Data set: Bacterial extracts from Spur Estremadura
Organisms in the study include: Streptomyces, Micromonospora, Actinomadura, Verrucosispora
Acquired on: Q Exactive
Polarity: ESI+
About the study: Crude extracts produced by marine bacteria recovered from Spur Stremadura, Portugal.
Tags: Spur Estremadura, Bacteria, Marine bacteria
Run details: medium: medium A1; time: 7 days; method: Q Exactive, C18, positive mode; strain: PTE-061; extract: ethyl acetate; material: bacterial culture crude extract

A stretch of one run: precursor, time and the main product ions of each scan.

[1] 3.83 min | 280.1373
90.038 2 | 90.977 2 | 108.048 5 | 131.086 19 | 148.096 2 | 150.077 5 | 151.081 3 | 212.060 13 | 215.919 3 | 216.138 55 | 239.079 100

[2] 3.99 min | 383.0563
91.055 4 | 130.065 100 | 143.118 10 | 159.028 9 | 210.009 6 | 226.004 9 | 228.020 4 | 253.999 37 | 272.009 18 | 276.171 5 | 285.988 4 | 320.198 7 | 355.071 5 | 383.057 5

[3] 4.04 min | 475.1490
136.062 100 | 164.026 15 | 178.042 4 | 178.072 9 | 206.037 8 | 208.083 8 | 224.047 9 | 252.109 25 | 359.102 2

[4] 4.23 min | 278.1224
90.977 5 | 165.127 2 | 169.933 6 | 183.912 21 | 185.928 3 | 195.912 4 | 201.923 10 | 203.938 5 | 213.923 100 | 214.123 34 | 219.933 3 | 231.933 23 | 236.939 20 | 254.949 4

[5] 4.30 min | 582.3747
198.076 13 | 560.397 11 | 561.396 10 | 582.378 100

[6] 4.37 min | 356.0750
77.006 7 | 78.968 5 | 90.977 3 | 106.999 17 | 124.025 3 | 130.065 3 | 134.061 3 | 163.016 8 | 172.039 25 | 175.017 100 | 215.046 3 | 220.035 9 | 223.020 46 | 321.035 12

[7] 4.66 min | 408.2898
81.034 1 | 90.977 2 | 110.097 1 | 136.076 2 | 182.082 1 | 242.105 3 | 257.128 24 | 343.881 1 | 367.256 1 | 373.175 12 | 390.188 1 | 391.186 42 | 408.289 100

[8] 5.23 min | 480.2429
83.050 12 | 152.071 3 | 167.095 5 | 182.081 7 | 206.118 5 | 207.126 4 | 254.103 5 | 286.181 8 | 306.196 4 | 306.229 4 | 316.226 10 | 398.269 100 | 462.250 2 | 480.244 6

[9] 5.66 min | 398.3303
81.070 4 | 90.977 4 | 111.080 8 | 159.117 4 | 199.148 18 | 213.165 10 | 215.180 5 | 227.180 4 | 253.196 4 | 306.201 4 | 309.258 20 | 327.268 100 | 345.240 3 | 345.279 39

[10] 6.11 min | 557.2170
105.035 2 | 126.032 2 | 171.092 2 | 182.081 4 | 212.068 3 | 256.293 2 | 267.922 2 | 315.110 69 | 330.206 3 | 412.246 4 | 421.292 5 | 436.163 100 | 557.214 50

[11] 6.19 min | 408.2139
90.977 2 | 100.075 1 | 105.033 2 | 220.933 1 | 319.245 1 | 338.255 8 | 355.282 9 | 356.265 5 | 364.224 12 | 373.293 18 | 391.301 3 | 408.212 100

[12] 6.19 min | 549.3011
83.050 23 | 89.060 3 | 168.066 3 | 182.081 29 | 183.089 4 | 208.096 14 | 222.113 5 | 236.128 4 | 302.175 7 | 332.222 4 | 414.263 100 | 432.219 2

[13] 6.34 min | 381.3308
125.096 1 | 129.048 13 | 131.027 2 | 145.043 16 | 178.213 1 | 306.103 1 | 306.135 2 | 306.164 2 | 340.158 2 | 347.285 2 | 363.318 5 | 365.298 2 | 381.329 100

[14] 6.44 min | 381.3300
109.101 1 | 113.017 1 | 129.048 11 | 131.027 2 | 145.043 14 | 147.022 1 | 204.876 1 | 345.274 1 | 347.287 2 | 363.318 7 | 365.297 4 | 381.329 100

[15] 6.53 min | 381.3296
91.920 1 | 95.016 1 | 113.017 1 | 129.048 12 | 131.027 2 | 145.043 15 | 147.022 1 | 323.158 2 | 347.288 2 | 363.319 6 | 365.298 4 | 381.329 100

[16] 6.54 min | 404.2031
141.091 8 | 149.060 18 | 168.065 35 | 182.081 43 | 183.089 78 | 208.097 100 | 223.121 12 | 236.128 13 | 255.111 10 | 330.207 11 | 331.215 18 | 335.152 29 | 353.160 9 | 386.233 8

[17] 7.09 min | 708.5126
89.060 3 | 230.797 3 | 306.063 4 | 306.092 5 | 306.121 6 | 327.077 7 | 383.141 24 | 439.203 55 | 495.265 100 | 533.680 3 | 551.329 55 | 607.297 4 | 607.391 59 | 663.453 45

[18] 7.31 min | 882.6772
85.102 18 | 127.148 4 | 149.023 100 | 167.034 23 | 293.175 2 | 306.104 3 | 306.132 3 | 307.188 3 | 419.316 3

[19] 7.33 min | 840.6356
85.102 12 | 99.117 2 | 141.164 4 | 149.023 100 | 167.034 27 | 205.086 3 | 306.088 3 | 306.117 3 | 307.190 4 | 349.237 4 | 447.344 2

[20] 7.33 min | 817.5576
171.006 3 | 189.016 4 | 329.171 13 | 371.219 56 | 469.328 100

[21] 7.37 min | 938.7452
85.102 11 | 141.164 5 | 149.023 100 | 167.034 30 | 306.111 3 | 306.140 2 | 307.190 8 | 447.347 4

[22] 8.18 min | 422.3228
85.102 88 | 86.105 54 | 87.108 10 | 127.148 4 | 128.151 6 | 129.155 2 | 149.023 90 | 150.027 100 | 151.028 80 | 152.031 30 | 167.034 5 | 168.037 7 | 169.039 9 | 170.042 3

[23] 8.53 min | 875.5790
91.919 6 | 99.030 4 | 170.015 5 | 441.298 20 | 442.302 21 | 443.301 14 | 455.312 18 | 456.316 24 | 457.268 100

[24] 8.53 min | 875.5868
88.079 4 | 171.146 5 | 183.058 5 | 263.993 5 | 441.298 18 | 442.302 29 | 443.305 13 | 455.312 15 | 456.318 33 | 457.270 100 | 457.324 7

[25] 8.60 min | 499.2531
80.948 100 | 126.022 6 | 182.081 4 | 183.085 3 | 306.056 3 | 306.084 4 | 306.112 2 | 320.247 2 | 338.257 5 | 415.264 11 | 417.271 2 | 441.298 73 | 463.267 2 | 481.282 4

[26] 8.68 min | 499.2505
80.948 100 | 126.022 11 | 182.081 4 | 306.014 3 | 306.047 6 | 306.076 5 | 306.104 5 | 338.255 7 | 356.267 5 | 415.268 17 | 417.275 6 | 441.298 64 | 463.270 6 | 481.279 9

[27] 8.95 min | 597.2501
94.088 6 | 255.979 9 | 381.171 9 | 516.173 12 | 518.188 41 | 520.203 96 | 538.213 74 | 556.223 100 | 574.233 97 | 597.245 14

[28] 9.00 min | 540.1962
90.977 2 | 125.936 9 | 131.873 2 | 216.117 1 | 245.771 1 | 359.148 2 | 400.185 3 | 428.180 6 | 436.246 7 | 443.203 13 | 458.227 13 | 510.154 9 | 525.180 2 | 540.200 100

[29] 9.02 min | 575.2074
282.065 6 | 296.080 3 | 306.047 4 | 306.075 4 | 396.149 3 | 414.160 15 | 452.211 15 | 455.197 13 | 470.221 100 | 473.204 4 | 488.231 7 | 534.183 68 | 552.194 20 | 575.207 6

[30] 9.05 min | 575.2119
282.064 3 | 306.042 4 | 306.070 4 | 306.096 4 | 396.149 4 | 414.159 12 | 440.175 5 | 452.211 20 | 455.197 16 | 470.221 100 | 488.229 7 | 534.183 71 | 552.194 24 | 575.207 7

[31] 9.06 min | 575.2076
264.054 4 | 282.064 4 | 306.045 3 | 306.073 4 | 396.147 4 | 414.157 12 | 440.173 4 | 452.211 21 | 455.197 11 | 470.221 100 | 488.232 4 | 534.183 78 | 552.194 22 | 575.208 7

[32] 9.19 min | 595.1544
267.992 10 | 280.027 14 | 282.040 9 | 283.014 24 | 292.062 18 | 308.056 11 | 336.053 17 | 370.110 11 | 455.139 16 | 457.188 22 | 467.173 12 | 470.162 100 | 485.186 15 | 549.144 21

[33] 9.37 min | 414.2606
83.050 63 | 90.977 40 | 182.081 54 | 208.097 7 | 222.112 6 | 223.152 5 | 226.893 7 | 302.175 8 | 306.021 6 | 306.056 10 | 306.085 10 | 306.113 7 | 349.853 5 | 414.263 100
